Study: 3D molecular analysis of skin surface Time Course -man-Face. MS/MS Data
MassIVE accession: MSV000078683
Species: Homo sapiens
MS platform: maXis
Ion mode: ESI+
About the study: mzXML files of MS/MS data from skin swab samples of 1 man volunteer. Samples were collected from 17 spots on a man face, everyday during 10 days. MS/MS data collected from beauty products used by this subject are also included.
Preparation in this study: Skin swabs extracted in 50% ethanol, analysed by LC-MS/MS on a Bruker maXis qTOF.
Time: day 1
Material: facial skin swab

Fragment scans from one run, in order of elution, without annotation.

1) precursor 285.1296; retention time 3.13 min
strong (>30%): 285.1292
medium (5-30%): 90.0287 95.0813 115.0384 125.1031 131.0262 132.8344 143.1429 153.1264 171.0857 180.9925 182.0571 210.2333 225.0918 230.1392 243.2307 249.1860 267.1749 269.0422 277.0467 283.1461 283.2225

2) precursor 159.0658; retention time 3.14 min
strong (>30%): 134.9740 159.0660
medium (5-30%): 103.0187 117.0559 124.9918 147.0168 148.9707 151.9711

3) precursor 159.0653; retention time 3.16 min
strong (>30%): 159.0635
medium (5-30%): 97.9712 98.9834 103.9480 141.9525 143.1048 144.0014

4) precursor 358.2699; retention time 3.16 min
strong (>30%): 166.9844 195.0001 217.1369 227.1743 251.1565 291.1823 315.9217 319.0743 337.7556 353.1617
medium (5-30%): 159.0666 160.0597 161.0609 193.1010 199.1779 212.1480 228.1808 250.1526 287.1818 295.7064 307.1188 325.0892

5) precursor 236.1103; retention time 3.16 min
strong (>30%): 126.0107 159.0645
medium (5-30%): 151.0769 179.1790 187.0426 215.0392

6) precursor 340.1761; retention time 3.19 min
strong (>30%): 340.1800
medium (5-30%): 119.0496 181.0460 199.1294 207.0107 210.0084 217.0870 229.1287 241.1337 263.0462 279.1507 281.1094 296.9362 297.2313 318.0760 318.1860 325.1799 326.2348 329.6949 337.6750 338.1030 338.1725

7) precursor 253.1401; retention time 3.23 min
strong (>30%): 253.1430
medium (5-30%): 119.0215 121.0690 137.0980 139.1493 151.1454 163.1413 195.1753 207.0968 213.0215 215.0597 215.1415 233.1228 233.1471 234.0719 236.1318 237.1543 243.1656 245.2805 251.0179 251.0906 251.1251

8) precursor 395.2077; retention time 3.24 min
strong (>30%): 113.9608 185.0095 227.1868 267.1554 302.7088 318.2076 366.1034 370.1668 372.1642 373.1746 379.1965 393.1885 395.2063
medium (5-30%): 129.0992 164.9282 201.0806 284.0437 288.9249 362.6841 364.3158 375.1804 385.0986

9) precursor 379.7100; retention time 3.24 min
strong (>30%): 120.0812 146.0988 157.8241 188.1003 215.0656 219.1417 228.0967 237.8874 243.1097 245.0562 247.1460 248.1365 249.1766 267.1716 295.1850 308.1592 313.2002 325.1647 341.1512 342.1813 361.1166 378.1585

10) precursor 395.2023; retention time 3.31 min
strong (>30%): 383.9002 395.2054
medium (5-30%): 110.0744 190.1145 203.1176 208.1031 227.0577 237.0255 243.1530 245.0373 249.1607 254.1523 261.1645 288.0728 294.1580 323.1435 344.9663 361.2109 363.6966 387.1593 393.1425 393.2349

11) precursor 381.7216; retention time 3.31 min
strong (>30%): 145.0661 153.0870 188.1056 189.1060 202.0638 210.1149 227.0600 231.8420 232.1391 239.1167 248.1376 267.1519 269.1171 281.1762 286.0967 290.1642 297.1558 313.2176 318.1931 342.2436 362.2296 375.6737

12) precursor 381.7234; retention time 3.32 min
strong (>30%): 110.0411 133.0846 144.0707 161.0660 166.0855 188.0975 197.0845 227.0818 249.1232 253.0397 267.1651 271.1322 272.0703 313.2072 329.1317 342.9327 349.1637 365.1520 366.1643 366.2024 367.0903 380.2230

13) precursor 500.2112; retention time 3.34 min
strong (>30%): 153.1191 163.1159 163.8055 179.1178 196.0521 201.1172 213.8414 276.1364 288.3298 298.1724 314.0955 368.1359 371.2355 379.1654 389.8389 391.1997 430.9058 438.8663 443.4898 449.2378 464.1921 492.7211

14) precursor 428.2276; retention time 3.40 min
strong (>30%): 428.2295
medium (5-30%): 112.9834 161.0988 198.0973 210.1179 226.1111 233.0893 255.0766 305.1549 310.9044 318.0868 323.1723 331.1748 337.1633 354.1012 357.1111 360.9237 369.0950 373.1092 380.0262 383.2183 417.7436

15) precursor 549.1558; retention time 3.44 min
strong (>30%): 115.9602 462.0253 512.0861 526.7138 528.5013 541.8162 549.1562
medium (5-30%): 201.0723 224.1256 306.0459 375.1615 397.1826 399.1524 466.2531 467.2807 475.2087 501.1423 504.2838 527.4952 536.9951 546.7659 546.9753

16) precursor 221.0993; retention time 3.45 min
strong (>30%): 115.9754 165.0920 176.1259 205.1283 205.1995 212.0932

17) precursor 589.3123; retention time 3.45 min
strong (>30%): 74.8732 133.0870 199.1493 211.1522 244.9972 287.1518 297.1597 318.6696 410.0734 437.2463 482.5518 489.7000 494.2337 503.5065 509.2615 542.2564 552.0981 573.2522 578.8071 586.3494 587.2896 589.3155

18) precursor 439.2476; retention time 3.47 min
strong (>30%): 144.0804 166.0933 178.1204 188.1005 210.1181 230.9311 232.1343 255.9103 261.1263 275.1255 277.1430 284.1412 325.2296 352.1940 398.0001 403.3583 416.6731 418.1858 432.6634 436.3228 437.1770 437.2171

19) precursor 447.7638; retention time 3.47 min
strong (>30%): 177.1231 188.1004 223.0631 232.1182 233.0835 239.0863 258.1055 261.1327 263.1241 267.1555 276.1730 286.1813 314.1698 339.9247 395.2278 401.2107 411.2228 427.0972 428.2495 432.1920 439.2551 445.1641

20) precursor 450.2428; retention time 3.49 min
strong (>30%): 276.1498 390.1299 435.8738 450.2372
medium (5-30%): 108.1453 114.1160 212.0756 213.0869 221.0078 221.0877 234.0811 267.1197 267.1628 285.1086 309.8877 341.0962 347.1696 362.0856 393.2061 394.1815 431.2614 432.2043

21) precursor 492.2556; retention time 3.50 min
strong (>30%): 135.1151 193.0651 234.1359 261.1616 277.1561 293.1692 295.2072 309.1804 311.1502 314.1944 321.2219 368.0444 376.8903 387.1441 476.1721 479.2650 482.2543 483.2796 488.5289 489.3123 490.2877 492.2576

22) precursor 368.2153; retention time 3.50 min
strong (>30%): 95.0017 127.1169 147.1037 157.0749 163.0753 183.1518 185.1233 195.1031 205.1349 226.0993 247.0668 259.1007 268.2040 293.1317 299.1941 310.1750 310.6660 329.2509 336.7507 365.7114 366.1416 368.2107

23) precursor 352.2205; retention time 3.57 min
strong (>30%): 171.8624 211.0797 217.0842 249.0980 264.0706 267.1618 277.1063 281.8976 292.2565 293.1248 310.1468 311.9545 313.0875 326.0553 328.0349 329.0811 333.1743 348.9294 349.8445 350.1610
medium (5-30%): 349.9004 350.0530

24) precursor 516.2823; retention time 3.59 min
strong (>30%): 133.0869 168.1128 171.1143 215.0947 232.1393 255.1402 295.0942 322.3142 381.1562 391.1407 436.7176 469.2183 475.2994 483.2773 496.2484 505.2942 505.7773 506.3055 513.2685 513.7582 513.8074 516.2783

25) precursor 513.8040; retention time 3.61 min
strong (>30%): 133.0845 145.0637 166.0854 191.0515 211.1663 229.0745 232.1270 267.1682 277.1658 286.1001 303.9149 306.1360 313.1613 359.0317 442.0824 477.2972 488.9421 494.2639 495.9246 505.3340 505.7941 512.2578

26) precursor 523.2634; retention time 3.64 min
strong (>30%): 133.9862 188.0730 205.1310 251.1031 254.1430 263.1789 276.0274 304.1025 343.1024 355.1170 365.1331 375.1960 434.2755 466.1067 470.2667 479.1430 489.5016 498.4966 503.2249 518.4195 521.0966 521.2738

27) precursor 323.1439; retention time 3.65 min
strong (>30%): 323.1463
medium (5-30%): 118.0616 119.0867 132.0992 140.0925 180.1288 181.0408 194.8363 200.0237 201.0524 207.0969 207.1226 241.1371 243.1750 265.1683 265.2526 271.1357 285.1125 285.2787 289.1382 289.2262 298.1863

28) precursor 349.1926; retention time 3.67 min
strong (>30%): 189.0898 203.0951 252.7774 271.0898 287.1584 301.2149 320.9081 331.1714 333.0938 347.1385 347.1919 347.2587 349.1956
medium (5-30%): 191.1232

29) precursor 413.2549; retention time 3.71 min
strong (>30%): 120.0398 145.0230 161.0559 207.0853 225.0888 241.0782 278.8883 313.1614 321.2146 326.2027 347.0100 369.2250 371.1933 376.2567 392.8469 393.2178 410.2625 410.4076 410.6737 411.0166 411.1951 413.2538

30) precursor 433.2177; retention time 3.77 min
strong (>30%): 123.0834 125.0942 171.0806 187.1081 197.0930 205.1310 227.1089 245.1339 254.7827 267.0872 275.1651 281.1131 293.2135 307.1705 335.1747 338.0814 349.1841 361.1773 362.1720 385.1104 417.2664 431.1358

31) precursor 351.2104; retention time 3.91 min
strong (>30%): 351.2134
medium (5-30%): 135.0596 165.8061 169.8463 205.0797 217.9443 229.1591 238.1178 247.1607 249.1516 265.8526 283.1556 291.2232 303.1176 313.1862 319.7148 332.1500 337.9131 349.1538 349.1996 349.2680 349.6996

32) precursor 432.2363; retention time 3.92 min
strong (>30%): 105.0691 113.8568 119.0866 432.2363
medium (5-30%): 136.8954 157.1797 181.0488 222.0891 234.0811 239.0708 268.8791 287.1555 291.1960 293.2046 300.1484 311.2170 326.0842 338.9676 365.1217 399.1482 430.2287 430.7036

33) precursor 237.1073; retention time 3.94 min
strong (>30%): 237.1103
medium (5-30%): 119.1366 125.0942 139.9794 153.1068 159.0693 159.1170 162.0096 170.0928 178.0832 179.0673 181.0810 194.0481 195.0920 197.9518 201.1004 212.8357 218.8620 220.1388 222.2404 235.0993 235.1326

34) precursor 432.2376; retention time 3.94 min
strong (>30%): 107.0862 140.1160 164.1394 166.0574 174.0191 180.0834 197.0986 242.0714 250.1390 250.9549 293.2033 295.1388 295.2209 339.1839 344.1023 347.1363 361.2000 414.2229 414.2512 415.0536 430.1875 432.2378

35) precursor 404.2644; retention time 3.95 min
strong (>30%): 155.0561 160.1354 184.1065 189.0761 209.0779 231.1275 248.0627 251.1189 252.1165 265.1878 276.2061 285.1452 291.1726 306.1363 335.1894 350.2097 367.1401 368.2469 386.2497 387.1755 388.1826 388.8181

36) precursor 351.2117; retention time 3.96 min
strong (>30%): 351.2141
medium (5-30%): 104.0718 105.0303 107.0841 109.0704 113.0618 115.0384 134.9995 140.8166 174.9050 197.1182 200.1673 213.1145 237.1113 273.7176 274.1261 283.1658 306.9551 311.9266 316.1306 349.1303 349.1892

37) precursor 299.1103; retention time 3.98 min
strong (>30%): 299.1106
medium (5-30%): 121.0625 137.0957 153.1265 165.0739 176.0624 191.0874 195.0696 211.1000 218.0706 221.1557 222.0653 239.2308 241.2328 254.1874 257.2543 258.2524 279.0844 279.1304 282.1618 297.1423 297.2315

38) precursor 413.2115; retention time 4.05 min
strong (>30%): 413.2133
medium (5-30%): 139.1071 179.1257 197.0733 205.1280 233.1623 244.1285 261.1453 263.1271 274.9471 310.6833 317.0476 332.1534 334.2533 353.0757 361.2981 395.2885 398.2181 406.7547 410.2543
weak (<5%): 411.1053 411.2991

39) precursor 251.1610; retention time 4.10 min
strong (>30%): 249.1429 251.1605
medium (5-30%): 107.9674 121.8939 149.1335 151.1087 153.0231 164.9129 167.9117 175.0867 184.9744 191.1067 195.1086 202.8682 202.9476 233.1539 234.1603 234.9436 235.0931 238.9354 249.0102 249.1735

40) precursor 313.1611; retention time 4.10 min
strong (>30%): 313.1601
medium (5-30%): 113.0702 149.0611 151.1479 159.9767 164.9691 175.0261 176.2262 185.0475 185.9990 207.1369 207.9455 210.1872 267.9693 276.1663 288.2521 290.1577 293.1624 293.2067 301.1699 311.1502 311.2836

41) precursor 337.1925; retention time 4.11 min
strong (>30%): 173.1354 182.0867 227.9916 229.0717 270.9226 296.7651 303.7035 319.2141 335.1492 335.1779 335.2204
medium (5-30%): 189.1116 219.1005 273.1647 289.1889 299.1631 334.3008 334.9482 335.2950

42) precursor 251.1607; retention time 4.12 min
strong (>30%): 251.1622
medium (5-30%): 91.0514 109.0995 137.1633 169.1311 175.0814 182.1296 191.9384 197.9545 202.0667 204.1259 207.0338 216.0679 217.0725 229.1138 233.1472 238.0318 242.0341 249.1012 249.1416
weak (<5%): 130.9989

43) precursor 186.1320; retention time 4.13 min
strong (>30%): 99.0597 121.1019 125.9862 127.0917 143.1096 145.0902 145.1084 163.1081 165.9830
medium (5-30%): 141.0859 146.8769

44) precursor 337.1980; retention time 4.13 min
strong (>30%): 91.0571 171.0962 251.1030 255.1498 277.2157 279.1609 291.2707 316.1376 335.1836 335.2293 337.1980
medium (5-30%): 125.0942 219.1005 219.8376 267.1131 295.0737 304.1614 335.1472

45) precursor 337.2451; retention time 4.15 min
strong (>30%): 93.9821 151.0793 153.0821 160.9953 179.0458 186.1238 205.1223 207.8306 226.9559 279.1675 301.2596 308.2395 309.2922 310.9219 335.0361 335.1762 335.2170 337.2411
medium (5-30%): 149.0970 164.9870 221.0669 251.1566

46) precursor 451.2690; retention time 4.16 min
strong (>30%): 97.0966 172.0685 178.0910 184.8119 224.1402 225.0977 240.1459 245.1216 266.1511 267.1293 273.0824 275.1286 277.0897 289.1549 289.1956 293.1316 335.1817 393.6757 431.2819 433.2639 449.2633 449.2799

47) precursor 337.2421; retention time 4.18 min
strong (>30%): 211.7858 245.9137 250.1451 252.1511 255.0480 259.1250 273.1448 277.1228 278.1442 279.2573 293.1929 304.2238 335.1842 337.2445
medium (5-30%): 191.1451 247.8713 282.2018 284.2584 290.8835 331.9576

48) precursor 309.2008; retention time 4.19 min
strong (>30%): 194.2279 242.1455 248.1624 273.1571 309.2003
medium (5-30%): 131.0786 182.7828 199.1238 205.1109 212.8995 247.2419 273.1086 275.2012 289.1989 307.1991
weak (<5%): 279.7564

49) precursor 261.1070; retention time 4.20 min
strong (>30%): 261.1088
medium (5-30%): 131.0558 147.0723 167.0358 177.0911 203.0325 205.1265 217.0490 219.9379 228.0575 235.2059 259.1711
weak (<5%): 229.1107 241.2265

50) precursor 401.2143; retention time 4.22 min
strong (>30%): 108.0645 125.0919 171.1029 213.1137 279.0511 401.2195
medium (5-30%): 139.0695 149.0508 151.0353 163.0727 166.9536 189.1116 227.1268 269.1140 269.2087 270.9880 325.1072 343.4046 359.1714 383.2002 394.7663 399.2196

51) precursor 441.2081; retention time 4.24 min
strong (>30%): 441.2094
medium (5-30%): 108.0895 139.1354 204.0806 209.1585 233.1838 241.1093 261.1065 283.2026 284.1312 288.8913 355.2710 369.1509 373.1980 380.8612 391.0072 403.2984 405.2633 413.2028 425.1621 438.2582 439.2325

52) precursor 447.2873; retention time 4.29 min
strong (>30%): 165.0535 447.2904
medium (5-30%): 107.0861 136.1256 163.0397 227.1388 242.1549 261.1165 309.1733 312.0847 315.2854 333.1663 337.9313 367.1819 383.1794 395.7873 427.2285 428.9745 433.2267 443.0038 445.1932 445.2514

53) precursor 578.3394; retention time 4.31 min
strong (>30%): 261.1073
medium (5-30%): 125.0586 163.0397 210.0804 210.1179 263.0819 263.1109 263.1530 333.1227 334.9561 337.1926 378.9485 392.1293 392.2515 399.2038 441.0999 485.2527 501.1776 510.3666 536.1417 543.0441 557.3008

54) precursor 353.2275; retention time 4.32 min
strong (>30%): 119.0865 123.0347 145.9616 153.1239 163.1488 227.1447 245.1215 259.1998 260.1331 267.1650 271.9225 287.1649 293.1792 312.1935 313.2036 316.1587 320.1951 335.2182 337.1084 351.2174 351.2642
medium (5-30%): 195.8236

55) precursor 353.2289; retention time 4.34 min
strong (>30%): 353.2288
medium (5-30%): 125.0317 134.9993 173.0750 173.0933 185.0824 201.0973 228.9479 230.8034 241.1058 255.7984 270.1759 299.2281 311.1744 324.7554 333.1914 338.2310 341.7132 343.8766 351.1882 351.2009 351.7080

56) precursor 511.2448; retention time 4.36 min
strong (>30%): 132.8802 134.8282 137.0583 145.0481 169.0947 204.0916 217.1046 234.0382 243.1436 247.0790 324.2535 337.9200 344.0796 387.1397 465.2128 491.2904 492.2835 508.2955 509.2303 509.2953 509.3256 511.2427

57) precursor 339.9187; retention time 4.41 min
strong (>30%): 148.0273 151.0647 156.1758 163.0727 204.2568 226.1292 275.1122 283.0685 297.1801 299.2009 304.1719 304.2066 323.1402 325.2007 330.0568 337.1965 337.9247 338.1978 338.2387 339.9193
medium (5-30%): 247.0981 297.1389

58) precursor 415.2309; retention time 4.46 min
strong (>30%): 227.1282 398.2279 415.2321
medium (5-30%): 101.8684 108.0956 111.0812 125.0986 150.0634 171.0998 224.9514 241.1956 252.0721 263.1013 275.0659 305.0228 369.1485 392.7837 413.1689 413.2024 413.2422 413.2589 413.2678

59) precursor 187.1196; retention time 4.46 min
strong (>30%): 187.1207
medium (5-30%): 125.9973 127.0917 141.0953 144.0015 147.0892 163.1082 170.1238 171.0961 173.1223 185.1178

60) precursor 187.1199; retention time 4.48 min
strong (>30%): 187.1193
medium (5-30%): 82.0267 152.9517 174.0664

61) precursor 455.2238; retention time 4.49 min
strong (>30%): 239.1257 455.2233
medium (5-30%): 118.0854 121.1063 143.9203 182.9660 186.8686 195.8154 229.0928 230.1333 231.1307 240.1256 241.1309 245.2617 247.0919 261.1198 261.1616 265.1392 352.2126 424.2105 439.1960 453.6699

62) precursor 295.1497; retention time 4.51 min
strong (>30%): 293.1846 295.1506
medium (5-30%): 107.0903 110.0662 139.0367 156.0266 166.0882 181.0917 187.1925 209.0721 239.1262 254.1335 262.1177 274.9472 277.2158 293.1402
weak (<5%): 257.1630

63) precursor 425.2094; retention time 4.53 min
strong (>30%): 121.0362 194.1367 198.1085 228.1989 287.1818 296.3434 309.1627 400.8437 404.3459 423.1983 425.2092
medium (5-30%): 211.1057 217.1017 221.1083 278.8716 293.3087 339.1396 349.1889 361.9150 409.2592 422.2939 423.1693
